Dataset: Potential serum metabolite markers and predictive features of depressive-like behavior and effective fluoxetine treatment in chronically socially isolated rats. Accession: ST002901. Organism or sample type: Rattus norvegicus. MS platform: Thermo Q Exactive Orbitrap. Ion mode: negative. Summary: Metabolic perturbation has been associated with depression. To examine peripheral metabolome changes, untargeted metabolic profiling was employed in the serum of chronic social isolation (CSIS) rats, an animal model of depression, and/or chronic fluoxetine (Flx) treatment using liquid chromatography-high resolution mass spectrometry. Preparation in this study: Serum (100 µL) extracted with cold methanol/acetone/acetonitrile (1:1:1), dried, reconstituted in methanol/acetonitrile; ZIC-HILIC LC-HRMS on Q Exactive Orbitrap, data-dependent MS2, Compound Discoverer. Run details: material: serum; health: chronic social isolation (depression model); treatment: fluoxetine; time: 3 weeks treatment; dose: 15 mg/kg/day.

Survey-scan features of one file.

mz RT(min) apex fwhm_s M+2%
73.9707 16.60 9.3e4 142 -
342.1894 16.60 9.1e4 13 -
280.0913 16.60 7.3e4 16 -
169.0762 16.60 5.9e4 13 -
151.0523 16.60 4.8e4 20 -
214.0839 16.60 3.1e4 10 -
267.0720 16.60 1.1e4 33 -
159.0308 16.60 1.1e4 99 -
303.2326 16.60 1.1e4 59 -
164.0362 16.60 8.5e3 72 -
189.1251 16.65 3.4e5 13 -
236.0655 16.65 1.4e5 13 -
253.0555 16.65 7.9e4 13 -
314.0082 16.65 4.9e4 10 -
362.8750 16.65 2.1e4 72 -
304.0524 16.65 1.3e4 13 -
174.0028 16.71 2.0e5 13 -
116.9084 16.71 1.5e5 39 -
346.1254 16.71 6.6e4 13 -
146.9842 16.71 3.3e4 36 -
335.1571 16.71 2.9e4 16 -
568.3616 16.71 7.1e3 63 -
61.9882 16.77 3.2e5 16 -
132.8690 16.77 1.9e5 13 -
155.8752 16.77 1.2e5 16 -
219.1354 16.77 1.1e5 13 -
157.8731 16.77 6.9e4 13 -
108.0463 16.77 9.0e3 16 -
239.0402 16.82 9.6e3 40 -
154.9972 16.82 9.1e3 49 -
291.0284 16.87 4.8e5 16 4
225.0998 16.87 4.8e5 13 -
213.0862 16.87 3.3e5 16 -
153.1135 16.87 2.8e5 10 -
135.0312 16.87 2.7e5 23 -
391.1285 16.87 2.5e5 16 -
147.0310 16.87 2.1e5 20 -
332.0316 16.87 1.3e5 16 -
293.1757 16.87 9.9e4 23 -
313.1856 16.87 8.3e4 10 -
277.1401 16.87 8.2e4 16 -
146.0965 16.87 7.1e4 10 -
149.0465 16.87 7.0e4 23 -
432.1316 16.87 6.1e4 13 -
232.1304 16.87 5.9e4 13 -
176.0572 16.87 4.5e4 26 -
230.0759 16.87 4.4e4 20 -
241.0863 16.87 4.4e4 13 -
459.1156 16.87 3.6e4 20 -
325.1616 16.87 3.3e4 13 -
281.0729 16.87 3.2e4 13 -
259.0784 16.87 3.2e4 13 -
148.9921 16.87 3.0e4 46 -
282.9966 16.87 2.8e4 13 -
218.9638 16.87 2.6e4 26 -
275.0561 16.87 2.5e4 13 -
201.0338 16.87 2.4e4 10 -
217.1197 16.87 2.4e4 20 -
203.0575 16.87 2.3e4 13 -
154.9485 16.87 2.3e4 23 -
286.0262 16.87 2.1e4 13 -
270.9707 16.87 2.0e4 13 -
247.1301 16.87 1.8e4 13 -
299.0424 16.87 1.5e4 13 -
144.0313 16.87 1.5e4 30 -
342.0874 16.87 1.4e4 16 -
316.1148 16.87 1.4e4 33 -
158.0469 16.87 1.3e4 53 -
272.9679 16.87 1.3e4 13 -
221.1551 16.87 1.2e4 16 -
98.9567 16.87 1.1e4 33 -
338.1971 16.87 9.5e3 43 -
127.0040 16.87 9.3e3 39 -
308.0186 16.87 9.0e3 13 -
164.9483 16.87 8.1e3 73 -
191.0205 16.87 7.9e3 39 -
186.0236 16.87 6.8e3 23 -
165.0202 16.87 6.6e3 63 -
449.0874 16.87 6.6e3 13 -
125.0369 16.87 6.6e3 20 -
126.9372 16.93 4.8e5 23 -
101.0254 16.93 4.5e5 62 -
129.9770 16.93 1.4e5 20 -
280.9995 16.93 6.7e4 16 -
172.9586 16.93 6.4e4 23 -
140.9873 16.93 5.3e4 85 -
133.0155 16.93 5.2e4 20 -
89.0339 16.93 4.9e4 26 -
289.0331 16.93 3.1e4 16 -
381.0995 16.93 2.6e4 13 -
245.0231 16.93 2.4e4 13 -
230.9971 16.93 2.3e4 23 -
359.0158 16.93 2.3e4 20 -
133.0519 16.93 2.2e4 46 -
196.0549 16.93 1.7e4 62 -
381.1730 16.93 1.5e4 13 -
77.0156 16.93 1.4e4 39 -
134.0485 16.93 1.4e4 16 -
76.0123 16.93 1.4e4 138 -
236.1056 16.93 1.3e4 26 -
